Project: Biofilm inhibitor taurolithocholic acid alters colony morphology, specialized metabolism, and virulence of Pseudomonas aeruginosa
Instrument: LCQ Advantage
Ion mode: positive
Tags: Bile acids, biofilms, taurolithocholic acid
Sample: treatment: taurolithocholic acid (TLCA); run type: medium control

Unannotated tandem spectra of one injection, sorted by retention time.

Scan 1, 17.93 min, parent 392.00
Ion m/z	relative abundance %
278.63	100.0
148.89	94.5
166.68	53.8
260.46	39.3
279.68	7.3
259.64	5.0
163.01	4.0

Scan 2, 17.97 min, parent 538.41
Ion m/z	relative abundance %
385.04	100.0
219.54	95.0
442.45	90.9
520.57	62.1
533.35	58.4
367.28	56.4
292.71	55.2
368.16	54.0
303.96	50.0
306.90	47.8
439.83	43.6
477.52	42.7
424.94	39.2
505.45	38.4

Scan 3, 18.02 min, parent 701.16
Ion m/z	relative abundance %
372.91	100.0
669.87	74.1
510.02	70.8
668.96	47.5
422.36	37.8
701.30	33.8
632.66	31.9
686.27	31.1
589.02	23.6
236.65	14.6
391.18	12.7
492.47	11.3
695.40	9.8
654.01	9.2

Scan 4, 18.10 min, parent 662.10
Ion m/z	relative abundance %
662.14	100.0
279.08	39.3
649.78	37.3
406.84	34.0
274.66	24.5
332.31	24.2
576.62	20.4
519.65	18.8
612.66	18.7
336.80	18.4
308.57	18.4
338.16	14.6
238.66	14.2
629.45	10.1

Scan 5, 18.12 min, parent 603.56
Ion m/z	relative abundance %
322.89	100.0
336.96	53.2
599.65	45.6
201.83	34.9
261.23	30.3
470.93	27.3
506.83	24.8
586.16	23.6
216.72	22.8
316.35	20.6
571.01	17.0
442.15	16.6
507.66	16.4
572.30	14.9

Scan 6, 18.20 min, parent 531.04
Ion m/z	relative abundance %
475.11	100.0
502.48	90.9
509.76	83.1
446.15	71.6
421.85	67.6
517.30	64.3
520.98	60.1
347.84	58.6
358.57	58.2
225.79	55.7
392.23	51.9
356.94	43.2
339.52	40.3
495.22	40.0

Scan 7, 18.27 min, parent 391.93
Ion m/z	relative abundance %
148.86	100.0
278.69	99.1
166.69	61.3
260.38	31.2
278.08	8.5
112.54	5.3
162.90	4.0

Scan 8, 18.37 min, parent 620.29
Ion m/z	relative abundance %
383.32	100.0
345.59	55.4
349.67	51.3
554.67	35.1
222.79	31.9
440.03	30.5
519.65	27.0
348.49	25.0
308.70	25.0
590.52	22.4
569.90	21.8
495.50	21.0
387.65	20.5
269.84	19.2

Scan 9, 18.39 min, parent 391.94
Ion m/z	relative abundance %
148.90	100.0
278.62	92.3
166.63	42.2
260.48	27.4
259.83	8.7
180.58	4.6

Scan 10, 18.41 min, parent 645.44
Ion m/z	relative abundance %
350.45	100.0
608.68	85.9
438.89	82.7
304.70	74.5
630.71	72.7
615.94	61.1
383.92	50.5
503.65	47.4
227.42	34.5
625.17	27.0
613.32	26.8
290.85	22.0
484.94	18.9
627.43	17.7

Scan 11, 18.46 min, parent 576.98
Ion m/z	relative abundance %
262.39	100.0
340.43	92.9
354.83	92.4
299.93	87.9
567.11	84.6
569.33	80.0
392.08	75.7
298.55	73.9
555.98	73.6
263.67	65.4
251.80	65.3
523.78	55.7
389.54	53.2
576.59	51.8

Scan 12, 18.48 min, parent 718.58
Ion m/z	relative abundance %
718.22	100.0
289.74	41.4
674.10	37.1
580.66	29.2
560.71	26.2
323.89	26.0
483.03	25.8
291.82	24.4
416.28	23.8
636.05	22.8
705.47	17.6
539.33	16.1
396.82	15.3
701.29	14.8

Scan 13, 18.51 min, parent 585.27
Ion m/z	relative abundance %
250.73	100.0
553.45	92.9
358.04	55.8
318.42	54.7
585.05	42.4
374.09	39.2
567.77	33.2
374.84	29.6
216.49	28.2
458.51	28.0
411.86	16.6
246.00	14.5
345.27	11.2
566.93	10.4

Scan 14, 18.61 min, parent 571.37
Ion m/z	relative abundance %
276.70	100.0
374.28	89.6
565.64	79.3
324.81	71.1
562.60	71.1
561.65	52.1
470.08	51.3
270.53	51.3
559.75	51.1
342.60	50.1
461.30	48.6
534.89	48.0
383.17	42.4
525.73	40.1

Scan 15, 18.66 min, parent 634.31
Ion m/z	relative abundance %
328.04	100.0
325.04	41.7
400.88	36.4
322.08	30.6
299.83	26.8
456.48	23.6
629.38	23.5
262.75	23.2
587.50	22.2
306.16	16.0
605.84	12.0
477.35	9.5
372.58	8.0
634.14	7.7

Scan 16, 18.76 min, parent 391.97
Ion m/z	relative abundance %
148.88	100.0
278.67	85.3
166.64	51.5
260.34	24.5

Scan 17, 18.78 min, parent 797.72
Ion m/z	relative abundance %
685.20	100.0
306.75	39.6
711.82	30.2
470.86	27.7
766.44	26.4
776.88	23.3
651.31	21.7
767.23	18.4
589.85	16.9
345.92	12.8
406.80	8.2
798.02	5.2

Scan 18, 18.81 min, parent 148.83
Ion m/z	relative abundance %
116.55	100.0
134.43	30.6
148.67	18.5

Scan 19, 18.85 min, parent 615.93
Ion m/z	relative abundance %
616.16	100.0
329.29	66.9
320.28	50.2
539.63	45.6
598.49	36.5
577.05	35.8
379.96	30.6
583.00	30.0
552.19	10.3
338.19	9.0

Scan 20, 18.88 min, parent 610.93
Ion m/z	relative abundance %
376.71	100.0
190.68	70.1
594.14	66.3
427.47	61.6
318.68	44.4
475.64	41.4
519.20	39.9
355.43	38.9
578.13	32.0
468.67	29.2
386.57	27.6
499.00	27.0
383.94	21.2
372.76	21.1

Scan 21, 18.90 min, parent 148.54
Ion m/z	relative abundance %
116.55	100.0
134.43	19.7
129.93	13.9
115.46	7.7
148.67	7.3
133.30	4.2
130.75	4.2

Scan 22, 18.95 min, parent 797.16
Ion m/z	relative abundance %
735.31	100.0
664.48	80.1
797.22	69.2
763.92	67.7
765.02	61.5
320.82	59.0
765.64	58.3
723.33	47.6
446.78	43.4
778.38	40.7
685.22	35.4
640.27	30.3
696.45	28.3
729.22	26.0

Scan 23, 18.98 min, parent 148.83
Ion m/z	relative abundance %
116.58	100.0
134.47	33.2
148.77	10.9
115.77	8.1
129.87	7.8

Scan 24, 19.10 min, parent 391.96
Ion m/z	relative abundance %
148.90	100.0
278.64	90.1
166.67	54.7
260.45	26.3
112.50	5.4
279.62	4.1
259.67	4.1
162.80	4.0
149.95	4.0

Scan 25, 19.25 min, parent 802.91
Ion m/z	relative abundance %
720.12	100.0
780.72	45.2
719.25	44.0
558.12	33.9
668.87	30.6
690.48	28.8
527.24	24.6
562.16	23.8
457.85	20.8
706.46	18.6
791.09	17.7
232.81	17.2
765.93	16.6
738.78	7.8

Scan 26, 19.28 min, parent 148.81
Ion m/z	relative abundance %
116.46	100.0
148.64	26.2
134.51	21.2
121.98	5.9
133.18	4.8

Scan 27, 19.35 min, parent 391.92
Ion m/z	relative abundance %
148.89	100.0
278.61	82.7
166.64	44.6
260.45	26.4
149.74	5.2
180.60	5.0
279.61	4.2

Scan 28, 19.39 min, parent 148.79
Ion m/z	relative abundance %
116.59	100.0
134.46	31.9
148.78	26.8
129.83	11.2
101.75	9.4
115.47	8.7
117.52	6.5

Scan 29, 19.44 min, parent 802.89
Ion m/z	relative abundance %
752.32	100.0
773.34	71.8
783.86	68.0
411.43	56.1
803.26	52.8
571.38	51.5
716.88	43.6
745.06	36.9
757.28	30.1
785.98	28.3
746.84	27.3
738.45	26.8
633.23	20.7
475.69	18.4

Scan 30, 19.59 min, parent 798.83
Ion m/z	relative abundance %
671.68	100.0
782.68	73.7
467.20	71.4
300.23	59.1
789.72	55.4
782.03	46.5
750.49	45.1
727.68	39.2
363.11	33.4
710.76	27.8
715.35	22.8
654.73	19.8
762.20	18.1
770.71	13.1

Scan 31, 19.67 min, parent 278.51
Ion m/z	relative abundance %
148.77	100.0
204.53	63.9
260.26	24.8
218.90	22.6
249.68	16.7
250.74	13.1
260.90	11.4
166.55	10.6
213.71	6.1
264.12	5.2

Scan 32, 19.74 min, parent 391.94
Ion m/z	relative abundance %
148.89	100.0
278.64	94.5
166.64	44.2
260.53	23.7
259.91	11.4
162.86	4.3
180.68	4.1

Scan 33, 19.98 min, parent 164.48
Ion m/z	relative abundance %
150.49	100.0
132.83	84.5
102.82	44.1
148.87	13.7
131.51	8.4
130.52	8.3
136.88	5.4
119.63	4.8

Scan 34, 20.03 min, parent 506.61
Ion m/z	relative abundance %
322.79	100.0
487.98	80.3
500.41	48.4
431.35	26.1
368.85	25.1
422.28	24.1
460.69	21.8
489.09	20.2
376.11	18.0
261.85	17.0
228.52	15.1
415.14	12.1
392.82	10.9
310.79	10.2

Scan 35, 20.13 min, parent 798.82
Ion m/z	relative abundance %
798.88	100.0
348.49	84.8
686.29	79.3
760.49	59.6
426.42	59.4
644.07	55.8
734.16	46.8
529.49	45.7
559.05	45.4
769.73	29.1
785.29	28.1
767.27	22.5
411.66	19.1
690.60	16.6

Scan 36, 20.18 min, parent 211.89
Ion m/z	relative abundance %
149.59	100.0
148.74	96.1
166.81	61.3
200.56	33.6
212.23	19.5
183.96	16.9
122.70	15.2
192.49	15.0
194.73	11.8
176.07	11.0
126.52	9.6
168.04	7.9
146.98	4.8
177.13	4.7

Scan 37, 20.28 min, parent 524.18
Ion m/z	relative abundance %
495.88	100.0
514.88	59.0
524.15	27.0
514.05	26.5
393.61	22.2
506.14	22.1
410.71	19.0
446.87	18.3
509.88	15.4
386.33	13.8
480.14	12.5
455.83	12.0
478.18	11.3
227.59	10.4

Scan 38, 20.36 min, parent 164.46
Ion m/z	relative abundance %
150.48	100.0
132.47	73.1
131.70	28.9
164.68	26.4
121.68	14.1
122.55	13.9
100.63	10.1
130.82	7.8
149.22	7.1
107.08	6.9
149.86	6.9
136.66	5.4

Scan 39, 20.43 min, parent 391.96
Ion m/z	relative abundance %
278.66	100.0
148.89	92.9
166.67	53.9
260.30	30.0
180.54	6.1
162.90	5.5

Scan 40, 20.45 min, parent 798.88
Ion m/z	relative abundance %
566.42	100.0
761.18	99.4
765.00	88.8
543.43	88.0
589.05	77.3
413.17	64.5
767.44	62.5
610.16	47.3
771.77	46.2
452.96	41.8
683.91	39.8
737.68	38.5
726.76	18.1
638.09	18.0

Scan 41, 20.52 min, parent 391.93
Ion m/z	relative abundance %
148.88	100.0
278.61	99.1
166.65	46.0
260.30	31.6
112.57	4.9
149.81	4.3

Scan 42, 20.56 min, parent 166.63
Ion m/z	relative abundance %
119.84	100.0
134.53	98.9
148.71	83.6
166.38	64.5
133.52	27.9
152.53	20.2
151.78	14.0
151.13	9.8
122.76	9.0
121.02	4.9

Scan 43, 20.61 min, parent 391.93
Ion m/z	relative abundance %
148.89	100.0
278.64	92.9
166.68	45.5
260.40	35.0
112.53	6.0
277.59	5.0
279.76	4.6

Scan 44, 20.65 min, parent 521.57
Ion m/z	relative abundance %
504.13	100.0
351.43	80.7
475.98	70.7
414.55	65.8
521.69	62.8
402.16	54.8
300.51	45.0
370.42	26.6
518.60	25.6
409.70	22.6
399.96	16.6
487.20	15.6
420.07	13.6
490.48	9.2

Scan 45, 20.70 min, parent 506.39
Ion m/z	relative abundance %
488.05	100.0
506.21	93.5
408.00	76.7
460.61	63.9
479.69	38.4
486.72	38.3
276.90	37.9
462.36	37.8
322.41	34.5
444.23	32.1
500.23	31.5
394.41	30.0
438.57	20.8
346.53	20.6

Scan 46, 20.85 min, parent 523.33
Ion m/z	relative abundance %
505.96	100.0
523.02	26.9
501.60	15.8
424.17	12.4
499.30	9.3
493.86	9.1
520.97	8.4
391.05	8.4
228.08	7.5
407.01	7.3

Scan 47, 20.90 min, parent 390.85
Ion m/z	relative abundance %
148.87	100.0
278.62	68.9
166.67	55.9
260.33	21.5
162.80	5.4
112.44	5.1
180.49	4.3

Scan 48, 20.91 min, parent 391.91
Ion m/z	relative abundance %
148.88	100.0
278.64	74.9
166.63	46.3
260.37	35.7
279.79	7.0
112.54	4.5

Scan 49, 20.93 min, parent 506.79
Ion m/z	relative abundance %
487.97	100.0
496.88	61.5
394.49	25.8
492.03	24.6
443.25	22.5
473.86	21.3
492.67	20.3
362.64	19.9
392.48	18.2
340.95	17.3
165.57	16.8
460.75	16.8
323.03	16.6
442.22	14.8

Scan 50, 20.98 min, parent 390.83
Ion m/z	relative abundance %
148.88	100.0
278.64	88.4
166.66	65.8
260.44	14.6

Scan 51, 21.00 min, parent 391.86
Ion m/z	relative abundance %
148.88	100.0
278.66	76.5
166.70	36.8
260.37	23.2
180.54	7.0
279.64	5.0
259.29	4.1

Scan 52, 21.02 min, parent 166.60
Ion m/z	relative abundance %
119.78	100.0
134.64	53.4
148.90	39.6
152.48	34.1
166.57	28.3
151.17	9.1
133.42	8.5

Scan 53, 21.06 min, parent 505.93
Ion m/z	relative abundance %
488.12	100.0
484.35	28.4
505.97	28.1
298.55	26.9
445.30	20.1
265.92	18.8
442.34	17.8
482.00	17.2
204.95	13.2
443.03	12.0
438.81	10.2
424.19	9.5
396.33	8.0
252.91	7.5

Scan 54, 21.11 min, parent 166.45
Ion m/z	relative abundance %
134.61	100.0
119.94	83.5
152.45	48.4
166.80	43.3
148.51	29.1
138.72	29.0
133.80	28.1
137.74	18.6
80.65	6.4
74.25	5.5
147.49	5.3
118.42	4.5
151.39	4.2
160.56	4.0

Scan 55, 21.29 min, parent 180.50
Ion m/z	relative abundance %
162.68	100.0
180.68	22.1
147.96	20.3
122.62	16.5
150.58	15.4
148.70	15.4
152.66	9.9
104.78	6.6

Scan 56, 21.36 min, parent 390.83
Ion m/z	relative abundance %
148.89	100.0
278.68	69.4
166.64	55.5
260.33	17.0
180.60	6.3

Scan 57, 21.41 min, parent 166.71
Ion m/z	relative abundance %
134.55	100.0
152.50	60.6
119.88	52.9
166.70	35.6
106.97	33.2
148.55	28.1
120.83	22.2
138.34	20.8
147.68	15.9
162.71	8.7
96.80	6.9
132.84	4.3

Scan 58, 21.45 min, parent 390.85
Ion m/z	relative abundance %
148.88	100.0
278.65	69.0
166.69	45.3
260.40	21.9
162.95	5.6
180.54	5.0
259.35	4.4

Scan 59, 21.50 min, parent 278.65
Ion m/z	relative abundance %
204.52	100.0
148.82	86.3
166.80	30.2
228.45	25.2
150.03	19.3
180.18	17.3
264.49	16.0
278.83	15.7
260.54	14.7
218.77	6.3

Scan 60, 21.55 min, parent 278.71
Ion m/z	relative abundance %
204.40	100.0
148.83	35.5
278.76	25.9
166.71	19.4
261.16	18.1
166.10	16.0
250.67	12.4
86.30	6.2
162.98	4.4

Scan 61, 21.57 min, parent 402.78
Ion m/z	relative abundance %
328.64	100.0
272.56	20.1
360.64	12.3
268.43	10.9
327.90	8.3
216.66	7.4
212.53	6.3

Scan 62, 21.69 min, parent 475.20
Ion m/z	relative abundance %
380.36	100.0
352.41	89.6
366.35	81.5
474.93	72.7
334.63	69.3
394.25	67.6
351.81	44.4
365.49	42.2
362.94	36.2
348.80	27.8
397.86	21.0
379.37	18.1
375.92	12.6
393.22	12.2

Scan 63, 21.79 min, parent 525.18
Ion m/z	relative abundance %
525.20	100.0
329.65	62.5
478.76	40.8
445.85	40.1
479.91	27.8
457.70	22.5
497.34	19.0
508.02	17.6
474.38	15.2
434.99	13.9
468.92	13.6
379.84	11.2
515.77	10.5
492.84	9.0

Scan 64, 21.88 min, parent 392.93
Ion m/z	relative abundance %
279.68	100.0
148.86	87.0
149.92	57.0
278.60	48.0
166.72	44.1
167.73	25.8
260.37	24.4
261.62	10.7
280.68	9.6
392.76	9.3
162.93	6.8
261.01	6.4
168.71	4.8
112.39	4.7

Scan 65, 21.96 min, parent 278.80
Ion m/z	relative abundance %
204.49	100.0
148.97	33.2
166.69	27.1
218.67	14.1
241.54	12.9
271.75	9.2
246.70	9.0
268.78	8.5
273.03	6.2
138.77	5.8
260.22	4.7

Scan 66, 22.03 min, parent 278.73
Ion m/z	relative abundance %
204.42	100.0
148.90	59.5
266.86	16.7
166.55	15.9
122.66	8.8
263.71	7.9

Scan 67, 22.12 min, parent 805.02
Ion m/z	relative abundance %
412.90	100.0
414.00	63.8
786.09	10.9
719.80	8.2
736.38	7.2
785.03	4.1

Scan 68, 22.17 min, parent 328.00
Ion m/z	relative abundance %
327.88	100.0
311.69	36.8
114.10	31.3
281.49	27.2
232.28	16.9
168.89	14.2
311.02	12.4
162.05	10.8
132.52	8.7
289.75	4.7

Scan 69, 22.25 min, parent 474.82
Ion m/z	relative abundance %
380.21	100.0
394.34	67.2
352.21	66.5
366.18	56.2
362.74	34.6
348.61	30.4
334.65	28.0
474.89	18.6
382.63	11.9
351.10	11.7
365.21	11.6
369.78	11.5
349.55	11.3
347.70	9.1

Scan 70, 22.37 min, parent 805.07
Ion m/z	relative abundance %
414.08	100.0
412.95	88.7
805.30	11.3
499.31	5.5
524.49	5.0
562.82	4.4
773.29	4.3
715.76	4.3

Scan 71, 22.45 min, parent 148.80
Ion m/z	relative abundance %
116.54	100.0
134.44	25.9
148.78	21.7
129.85	7.4
115.77	6.5

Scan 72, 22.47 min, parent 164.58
Ion m/z	relative abundance %
132.53	100.0
150.42	31.9
164.90	26.8
118.58	20.3
133.69	9.7
131.54	7.6
120.95	5.1

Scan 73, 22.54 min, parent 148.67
Ion m/z	relative abundance %
116.53	100.0
134.45	40.2
148.73	16.6
130.70	6.3
129.59	4.7

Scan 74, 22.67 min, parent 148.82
Ion m/z	relative abundance %
116.54	100.0
134.38	25.4
148.77	20.4
133.28	5.2

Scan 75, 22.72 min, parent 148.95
Ion m/z	relative abundance %
116.56	100.0
148.71	33.0
134.42	30.1
130.81	4.3

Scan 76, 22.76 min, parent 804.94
Ion m/z	relative abundance %
414.07	100.0
413.05	90.2
646.73	10.3
804.74	7.1
771.96	5.7
741.46	4.4

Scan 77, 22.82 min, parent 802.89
Ion m/z	relative abundance %
717.38	100.0
765.86	85.2
380.49	60.7
622.01	48.4
724.56	41.3
803.18	36.7
572.71	33.7
390.79	26.4
769.83	18.0
793.59	15.8
775.16	15.3
468.87	12.7
334.53	10.3
723.92	4.8

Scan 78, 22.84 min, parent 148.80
Ion m/z	relative abundance %
116.53	100.0
148.76	21.8
134.47	17.3
129.75	8.6

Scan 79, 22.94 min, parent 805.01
Ion m/z	relative abundance %
413.94	100.0
413.07	70.2
412.46	16.9
770.29	8.0
663.07	7.0
420.97	6.3
634.85	5.6
730.64	5.5
786.68	4.9
720.07	4.4
755.29	4.1

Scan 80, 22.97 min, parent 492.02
Ion m/z	relative abundance %
482.62	100.0
378.72	64.0
410.85	63.6
455.64	63.1
379.62	61.6
397.35	59.1
408.89	55.0
274.54	54.9
352.32	33.5
400.34	28.7
350.52	25.0
383.42	19.3
366.36	18.0
306.92	17.5

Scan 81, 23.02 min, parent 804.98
Ion m/z	relative abundance %
413.01	100.0
414.05	72.1
717.97	7.9
805.23	4.2

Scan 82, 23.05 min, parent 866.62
Ion m/z	relative abundance %
865.08	100.0
866.28	26.3
334.49	13.9
493.62	11.4
749.38	10.6
475.78	8.2
394.50	8.0
367.28	7.5
480.96	7.4
348.36	6.8
830.18	6.4
486.57	6.3
333.25	5.9
474.72	4.8

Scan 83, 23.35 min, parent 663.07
Ion m/z	relative abundance %
520.09	100.0
663.29	97.4
604.36	79.1
550.78	75.4
518.71	61.6
492.07	61.4
661.48	44.9
644.56	42.4
617.42	42.1
565.44	33.0
423.43	25.8
603.14	19.2

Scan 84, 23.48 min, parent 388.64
Ion m/z	relative abundance %
388.93	100.0
276.10	77.9
166.68	69.4
292.17	67.3
298.45	62.3
337.65	61.2
329.76	58.6
288.65	54.5
148.98	48.5
371.17	34.3
380.55	32.9
373.21	29.5
277.13	27.2
352.39	12.3

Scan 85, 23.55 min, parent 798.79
Ion m/z	relative abundance %
721.90	100.0
788.69	82.8
716.28	40.8
786.86	37.5
709.95	29.1
570.21	23.2
617.06	14.1
764.60	12.8
791.07	10.2

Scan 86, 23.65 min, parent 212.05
Ion m/z	relative abundance %
176.20	100.0
194.85	82.4
192.80	72.6
182.82	48.2
184.05	47.2
149.88	36.1
149.08	27.6
155.83	22.2
165.78	22.1
180.66	17.8
200.49	14.0
164.95	12.6
179.67	9.3
198.11	8.3

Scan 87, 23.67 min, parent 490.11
Ion m/z	relative abundance %
265.02	100.0
362.56	96.6
476.31	85.3
407.73	81.3
322.87	81.2
465.10	67.5
333.50	65.3
472.36	51.9
247.33	42.2
460.94	41.9
439.24	40.2
280.35	38.0
417.21	33.7
335.31	31.7

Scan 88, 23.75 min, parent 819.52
Ion m/z	relative abundance %
539.58	100.0
819.18	74.9
790.24	71.3
798.89	70.6
764.04	58.3
526.22	57.4
755.24	55.6
793.04	48.3
788.25	48.2
756.30	39.9
698.70	37.3
484.28	28.0
784.35	11.3

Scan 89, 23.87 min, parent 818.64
Ion m/z	relative abundance %
737.69	100.0
802.08	84.9
468.64	69.8
563.94	51.7
443.84	45.2
818.27	44.4
746.72	28.3
798.41	26.9
768.98	26.6
428.71	26.5
771.69	23.9
428.04	21.0
819.00	14.5
573.72	11.6

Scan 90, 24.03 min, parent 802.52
Ion m/z	relative abundance %
802.18	100.0
684.16	90.1
688.69	65.2
656.86	39.2
600.64	33.7
766.35	32.3
792.74	27.5
719.93	19.1
744.51	18.5
341.21	17.4
447.03	16.3

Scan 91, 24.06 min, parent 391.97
Ion m/z	relative abundance %
148.87	100.0
278.62	92.0
166.64	49.7
260.48	21.9
259.69	6.8
162.93	5.2
149.89	4.7
